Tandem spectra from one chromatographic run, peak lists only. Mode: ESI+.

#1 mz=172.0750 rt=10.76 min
mz,intensity
55.0114,32
90.0870,2
130.0568,100
140.0569,4
154.1208,21
155.1630,7

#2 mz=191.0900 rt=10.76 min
mz,intensity
130.1316,52
131.1145,82
148.1488,2
160.9729,4
172.1227,32
173.0774,100

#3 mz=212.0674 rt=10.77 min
mz,intensity
133.1571,8
138.1477,5
141.1261,8
149.1314,8
159.1428,14
165.1487,4
167.1893,9
168.0490,48
169.0320,8
169.9945,5
177.1174,28
179.1960,18
180.1570,12
181.0426,11
182.0205,4
183.1651,10
184.1957,16
193.1801,20
194.1226,100
195.1436,69
196.1815,4
197.2218,8

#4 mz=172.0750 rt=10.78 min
mz,intensity
55.0704,28
88.1172,6
130.1263,100
131.1415,3
140.0565,3
144.1407,2
154.0815,19
155.1202,6

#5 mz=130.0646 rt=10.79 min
mz,intensity
84.1151,100
86.9947,10
88.0097,36
97.1028,3

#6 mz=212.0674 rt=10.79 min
mz,intensity
99.0857,4
127.1708,10
129.1640,3
139.1207,4
149.1808,14
151.1590,8
152.1625,6
159.2084,17
168.1475,46
169.1195,11
175.2122,4
179.1358,19
180.1658,13
181.1280,8
183.1132,6
184.1636,11
186.1299,3
193.0668,23
194.1707,100
195.0864,68
197.0919,3
203.2437,3

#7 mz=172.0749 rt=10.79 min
mz,intensity
55.0045,36
88.0595,8
89.1034,8
116.1410,3
130.0726,100
131.1492,3
140.0983,4
144.0580,5
154.0283,21
155.0904,9

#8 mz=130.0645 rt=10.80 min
mz,intensity
84.0478,100
85.0549,7
87.0617,33
88.0696,8
91.0994,3
99.1122,12
112.0936,4

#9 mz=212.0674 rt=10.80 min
mz,intensity
111.1210,6
149.1370,6
151.0967,9
152.0744,7
155.1070,7
159.0639,7
166.1684,14
167.0918,8
168.0405,46
169.1393,8
177.1849,28
179.1865,8
180.0661,9
181.2133,8
182.0421,6
183.2036,18
184.1470,16
186.0695,7
193.0654,16
194.1288,100
195.1724,64
197.1819,9

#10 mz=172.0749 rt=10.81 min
mz,intensity
54.9711,36
88.1224,11
130.0565,100
131.1377,2
140.0526,7
144.1140,6
145.1867,5
154.1488,18
155.1015,10

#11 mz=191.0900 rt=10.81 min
mz,intensity
130.1052,61
131.0834,88
148.1165,4
160.9836,7
172.0760,37
173.0651,100

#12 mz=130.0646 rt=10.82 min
mz,intensity
72.0767,29
85.1198,34
86.0581,100
86.9745,46
88.1006,76
101.1096,15
102.9502,11
113.0699,52

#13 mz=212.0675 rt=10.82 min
mz,intensity
109.1075,3
147.1682,4
149.1759,12
151.1483,6
155.1295,5
156.1537,4
166.1283,12
168.1079,33
169.2193,9
176.1620,3
177.1657,15
179.1114,3
180.1019,8
181.0569,4
183.1399,7
184.0793,14
193.0823,15
194.1365,100
195.1023,40
196.1645,5
197.1111,9
202.1960,4

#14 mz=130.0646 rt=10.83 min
mz,intensity
57.1698,3
58.1551,4
70.1482,13
74.2998,7
84.1218,100
85.2102,7
86.0071,14
87.0989,23
88.2205,9
91.1121,5
99.1535,5
101.1793,2
102.1794,8
112.3333,7
113.1570,16
115.7715,15

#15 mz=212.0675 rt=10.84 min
mz,intensity
128.1031,4
135.1688,3
149.0753,8
155.1129,3
156.0519,4
159.1525,7
165.2012,4
166.1600,14
167.1007,3
168.0801,10
169.0736,7
176.1621,2
177.1268,10
180.1239,8
183.0575,4
184.1313,6
184.9975,2
193.1437,7
194.1019,100
195.0638,22
196.0120,5
197.0291,6

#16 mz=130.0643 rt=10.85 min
mz,intensity
57.0878,14
60.0801,16
71.0636,5
82.9238,6
86.0674,30
87.0658,100
91.1069,8
93.1040,12
98.0375,53
103.1262,25
110.0835,7
112.1297,81
116.0944,10
126.0630,5

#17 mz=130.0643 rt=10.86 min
mz,intensity
58.0620,5
74.0513,7
84.0548,100
85.0937,6
86.0757,10
87.0423,23
99.0766,6
100.0922,3
102.0562,27
103.1128,7
110.1053,3

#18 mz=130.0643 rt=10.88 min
mz,intensity
74.0989,6
84.0746,100
86.1106,13
87.0792,23
91.0995,12
97.0896,3
98.1126,14
99.1371,3
100.1062,3
102.1191,27
110.1241,2
113.1545,13

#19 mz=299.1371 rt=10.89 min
mz,intensity
198.1385,6
211.1668,6
212.1576,7
225.1872,8
226.1382,13
227.1575,5
238.2067,7
239.1883,17
240.2033,23
241.2169,3
253.2075,6
254.2125,15
255.2391,20
256.2129,7
257.2116,17
269.3297,4
271.2368,100
272.2275,14
281.2823,12
282.2102,16
284.2183,26
285.1927,4

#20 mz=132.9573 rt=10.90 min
mz,intensity
87.0647,5
88.0144,4
88.9441,49
101.0531,46
105.0828,100
106.0601,2
119.0881,2

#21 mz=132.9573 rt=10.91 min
mz,intensity
87.1030,8
88.9907,44
90.0778,2
93.0861,3
101.0703,39
105.1383,100

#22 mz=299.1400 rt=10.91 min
mz,intensity
198.0774,6
211.0979,5
212.1493,8
225.1391,7
226.1361,13
227.1436,7
238.1551,7
239.1619,20
240.1582,20
241.2103,3
253.1927,6
254.1866,17
255.2187,18
256.1324,7
257.1840,17
267.2275,4
269.1822,4
271.1998,100
272.1778,10
281.2285,13
282.1503,13
284.1673,29

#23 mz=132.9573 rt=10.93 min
mz,intensity
87.0797,4
88.1157,3
88.9567,55
91.1141,4
101.0129,39
105.0890,100
106.1066,3

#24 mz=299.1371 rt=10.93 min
mz,intensity
197.1598,3
198.1384,6
211.1591,5
212.1418,8
225.1516,7
226.1511,12
227.1879,6
238.1841,6
239.1663,20
240.1740,22
253.2021,6
254.1928,14
255.2169,18
256.2191,7
257.2182,18
269.1837,4
271.2105,100
272.2015,11
281.2555,13
282.2065,16
284.2088,28
285.1955,3

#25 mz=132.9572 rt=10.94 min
mz,intensity
87.1049,5
88.0334,3
88.9819,46
93.0712,3
101.0271,44
105.1075,100
105.9952,4

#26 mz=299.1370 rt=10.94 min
mz,intensity
197.1270,3
198.0956,6
211.1052,5
212.1175,6
225.1327,7
226.1171,13
227.1527,6
238.1790,7
239.1777,20
240.1603,20
253.1980,7
254.1989,15
255.2344,18
256.2195,7
257.1829,17
269.1946,4
271.1703,100
272.2860,10
281.2175,15
282.1877,18
284.1715,27
285.1496,3

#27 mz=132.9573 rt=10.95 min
mz,intensity
87.0451,7
88.0978,3
88.9573,44
101.0456,37
105.0621,100
106.1261,2
115.0989,2

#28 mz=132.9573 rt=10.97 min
mz,intensity
87.1058,5
88.1039,2
89.0038,44
101.0429,33
105.1187,100
106.1261,2

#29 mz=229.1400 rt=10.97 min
mz,intensity
83.0918,3
111.0367,8
117.0171,2
129.0791,36
141.1326,4
147.0509,46
158.9933,3
169.1717,3
173.1897,3
176.2248,3
179.1827,3
183.1700,5
187.0605,11
193.1608,11
194.1786,3
197.0729,11
199.0174,2
201.1928,10
202.1109,3
211.1362,100
212.1305,11
214.1026,3

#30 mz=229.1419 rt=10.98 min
mz,intensity
117.1177,2
129.1027,36
145.1345,3
147.0695,51
157.1739,3
169.1970,6
173.1716,7
176.1650,4
183.1058,5
185.0709,3
186.1846,2
187.1732,9
193.0776,13
194.1178,5
197.2023,10
199.1373,4
201.1417,10
211.1694,100
212.2490,8
214.2227,4
219.7813,2

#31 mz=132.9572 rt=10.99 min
mz,intensity
87.1242,5
88.1230,3
88.9916,42
90.1177,2
91.0893,6
101.1314,30
105.0977,100

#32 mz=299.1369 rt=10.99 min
mz,intensity
198.1039,6
211.1789,6
212.1785,7
225.1383,7
226.1662,12
227.1765,6
238.1893,8
239.2174,19
240.1953,21
253.2292,6
254.2117,17
255.2645,17
256.2160,8
257.2375,17
269.1943,4
271.2336,100
272.2040,12
281.2680,17
282.2006,16
283.1938,4
284.2138,25
285.2633,4

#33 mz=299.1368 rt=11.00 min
mz,intensity
198.1342,6
211.1566,7
212.1823,8
225.2007,6
226.1597,13
227.1960,5
238.2105,8
239.1944,18
240.2011,18
241.2781,3
253.2376,7
254.2044,17
255.2247,17
256.2129,8
257.2198,17
269.2066,5
271.2340,100
272.2204,12
281.2773,16
282.2167,18
284.2039,28
285.1716,4

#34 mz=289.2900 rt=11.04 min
mz,intensity
88.1078,25
89.0937,3
106.1093,100
107.0926,11
271.3089,10

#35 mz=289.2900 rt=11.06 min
mz,intensity
88.1160,100
102.1266,7
107.1088,48
245.2698,3

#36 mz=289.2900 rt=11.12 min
mz,intensity
107.1467,100
247.3133,3
272.1217,8
281.2513,2

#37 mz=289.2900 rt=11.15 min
mz,intensity
89.1210,4
106.1450,100
107.1449,12
226.2557,2

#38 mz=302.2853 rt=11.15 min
mz,intensity
90.0972,3
103.1104,5
104.1203,15
115.1432,4
129.1415,3
131.1576,8
132.1136,45
141.1583,4
150.1195,4
155.1451,4
158.1550,5
173.1836,12
176.2178,4
183.1729,22
201.1803,100
202.1744,39
207.2137,4
219.2036,4
220.2062,4
228.2819,9
246.3090,18
285.2588,61

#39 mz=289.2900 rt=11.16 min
mz,intensity
88.1258,38
89.1179,4
102.1232,17
106.1371,100
107.1156,14
271.3345,61

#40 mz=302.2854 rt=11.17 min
mz,intensity
90.1007,4
103.1236,8
104.1235,22
115.1360,3
116.1550,2
131.1357,15
132.1326,67
141.1634,4
150.1417,5
158.1631,9
159.1711,3
173.1777,12
176.1602,6
183.1671,22
201.1934,100
202.1551,42
207.1648,2
219.1748,4
220.2290,4
228.2633,10
246.3087,16
285.2923,45

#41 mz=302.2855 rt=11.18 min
mz,intensity
116.1543,3
129.1444,2
131.1632,16
132.1400,74
150.1648,6
155.1597,5
158.1949,11
159.2014,4
173.1949,12
176.1824,7
183.2069,20
201.1883,100
202.1968,42
219.2108,4
220.2693,6
258.2855,2
285.3085,42

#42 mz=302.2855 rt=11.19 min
mz,intensity
90.1196,3
103.1381,10
104.1213,27
115.1411,3
116.1436,3
129.0972,2
131.1605,19
132.1204,81
150.1356,7
155.1573,5
158.1768,11
159.1081,3
173.1636,12
183.1955,21
201.1680,100
202.1773,41
219.1830,3
220.2228,4
228.2768,10
246.3116,19
258.3197,2
285.2733,34

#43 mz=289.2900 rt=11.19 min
mz,intensity
107.1387,100
188.0343,3
246.2943,2
257.1305,6

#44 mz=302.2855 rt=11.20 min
mz,intensity
103.1093,11
104.1002,31
115.0832,4
129.1198,3
131.1166,20
132.1060,86
141.1626,3
150.0814,6
155.1404,4
158.1705,13
159.1401,3
173.1429,13
176.1651,10
183.1670,24
201.1825,100
202.1809,46
219.1652,3
220.1822,5
228.2329,9
246.2995,19
258.2629,3
285.3074,32

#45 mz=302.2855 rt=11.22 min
mz,intensity
90.1020,3
103.1385,10
104.1231,27
115.1236,4
129.1312,3
131.1670,19
132.1527,84
141.1719,3
150.1521,9
155.1674,5
158.1879,12
159.1460,4
173.1565,12
176.1643,9
183.1922,24
184.1662,2
201.1736,100
202.1769,43
220.2551,4
228.2533,10
258.3128,3
285.2746,34

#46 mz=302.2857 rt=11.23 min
mz,intensity
90.1100,3
103.1126,11
104.1094,27
129.1263,3
131.0992,21
132.1007,82
141.0917,4
150.0905,6
155.1393,5
158.1552,12
159.1207,5
173.1274,13
176.1544,8
183.1548,23
201.1455,100
202.1346,46
219.0926,3
220.2057,5
228.2565,8
246.2675,15
284.3093,5
285.2386,27

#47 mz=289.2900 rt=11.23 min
mz,intensity
88.1415,19
102.1733,10
106.1463,46
107.1463,2
244.3630,7
270.3972,100
271.3868,12

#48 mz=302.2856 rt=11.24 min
mz,intensity
103.1148,10
104.0967,28
127.1150,2
129.1397,2
131.1405,21
132.1283,85
150.1601,8
155.1588,4
158.1657,14
159.1766,4
173.2089,15
176.1829,10
183.1347,24
184.2290,2
201.1570,100
202.1594,43
219.2194,4
220.2235,5
228.2529,8
246.2918,17
258.2813,3
285.2868,28

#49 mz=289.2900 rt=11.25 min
mz,intensity
99.1228,26
131.1455,13
161.1609,18
171.1924,13
188.1298,35
201.2099,63
203.1963,27
205.1187,27
219.2682,18
227.2759,100
243.2202,27
250.2828,20
253.2993,38
257.2041,50
261.3221,35
272.2263,48
274.3009,16
275.2986,39

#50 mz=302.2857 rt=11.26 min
mz,intensity
90.0837,3
99.1140,2
103.1195,11
104.0838,30
115.1143,4
116.1252,3
129.1075,3
131.1434,21
132.1136,88
150.1251,8
155.1653,6
158.1667,12
173.1729,13
176.1635,9
183.1715,22
201.1559,100
202.1485,42
219.1956,4
220.2242,4
228.2690,9
246.2688,16
285.2452,22

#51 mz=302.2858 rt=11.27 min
mz,intensity
90.0707,4
103.1046,11
104.0865,29
115.0760,4
131.1174,21
132.1123,85
150.0965,8
155.1464,6
158.1603,13
159.1327,4
170.1601,3
173.1585,13
176.1404,9
183.1650,24
201.1592,100
202.1302,42
219.1330,4
220.2046,3
228.2532,11
246.3008,19
284.3478,4
285.2688,24

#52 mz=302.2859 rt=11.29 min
mz,intensity
90.0603,3
103.1045,10
104.0915,28
115.1008,3
129.0952,2
131.0980,21
132.1020,81
150.0891,6
155.2011,5
158.1272,11
159.1251,4
173.1332,12
176.2148,9
183.1361,23
201.1635,100
202.1495,43
219.1435,4
220.1717,4
228.2397,9
246.2733,17
258.2705,2
285.2568,16

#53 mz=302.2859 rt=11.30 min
mz,intensity
103.1371,11
104.1175,30
116.1569,3
131.1376,20
132.1191,88
141.1041,4
150.1103,8
155.1793,6
158.1741,12
159.1727,4
173.1942,13
176.1505,10
183.2052,22
184.2120,3
201.1765,100
202.1748,47
219.1592,4
220.2072,5
228.2633,10
246.2885,19
284.2862,6
285.2773,18

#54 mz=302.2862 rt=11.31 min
mz,intensity
90.0910,5
103.1132,14
104.1069,30
115.0816,4
131.1470,23
132.1167,90
141.1356,4
150.1226,7
155.1378,5
158.1773,14
159.1671,3
173.1427,14
176.1529,10
183.1610,22
201.1591,100
202.1636,43
219.2110,3
220.2404,5
228.2542,10
246.2643,15
284.3368,3
285.2586,13

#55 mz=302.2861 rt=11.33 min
mz,intensity
90.1043,4
103.1212,14
104.1163,32
115.1122,3
116.1532,3
131.1505,22
132.1473,96
141.1243,4
150.1122,9
155.1637,4
158.1685,15
159.2009,3
173.1876,12
176.1810,11
183.1465,22
201.1706,100
202.1902,48
219.2388,3
220.2523,4
228.2357,10
246.2919,20
285.2772,10

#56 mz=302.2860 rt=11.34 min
mz,intensity
103.0834,14
104.0937,36
115.1075,4
131.0759,26
132.0930,100
141.0821,4
150.1158,9
155.1010,5
158.1348,15
170.2067,4
173.1396,13
176.1520,12
183.1422,23
201.1370,92
202.1254,41
219.1478,4
220.1767,6
228.2103,8
246.2337,16
258.2662,4
284.3357,5
285.2599,7

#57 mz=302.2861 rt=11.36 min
mz,intensity
90.0794,3
103.1087,16
104.0886,34
131.0935,26
132.1062,100
141.1206,3
150.1962,8
155.1235,4
158.1479,15
159.1763,4
173.1260,12
176.1375,11
183.1409,21
201.1657,77
202.1460,37
219.1780,4
220.2744,4
228.2403,9
246.2597,13
258.2915,4
284.3545,5
285.2809,5

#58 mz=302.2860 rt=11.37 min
mz,intensity
103.0920,13
104.0582,33
131.1039,25
132.0883,100
150.1072,8
155.1540,4
158.1250,16
159.1830,2
170.2038,3
173.1333,9
176.1219,12
183.1288,15
201.1450,73
202.1350,33
214.2421,2
219.1365,3
228.2444,6
240.2748,3
246.2617,14
258.2178,3

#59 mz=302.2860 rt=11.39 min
mz,intensity
90.0594,4
103.0789,14
104.0942,34
131.0725,25
132.0997,100
141.1113,4
150.1115,9
155.1400,4
158.1651,16
170.1642,3
173.1440,9
176.1499,13
183.1527,15
201.1395,78
202.1382,37
220.2118,4
228.2610,8
240.2659,6
246.2953,15
258.2552,5
284.2938,11
285.1720,3

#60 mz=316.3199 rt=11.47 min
mz,intensity
106.1418,100
134.1611,4
146.1270,13
215.2434,4
228.2260,5
245.2785,3
257.3206,3
270.3299,4
271.1658,7
273.2234,7
274.2701,3
285.1544,3
286.2578,2
287.2495,3
288.2083,2
289.1479,2
300.3573,2

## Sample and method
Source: Homo sapiens
Acquired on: LTQ Orbitrap Velos (Thermo Scientific)
Material: maternal plasma
Study: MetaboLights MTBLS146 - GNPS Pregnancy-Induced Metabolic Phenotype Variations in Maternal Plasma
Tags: Homo sapiens
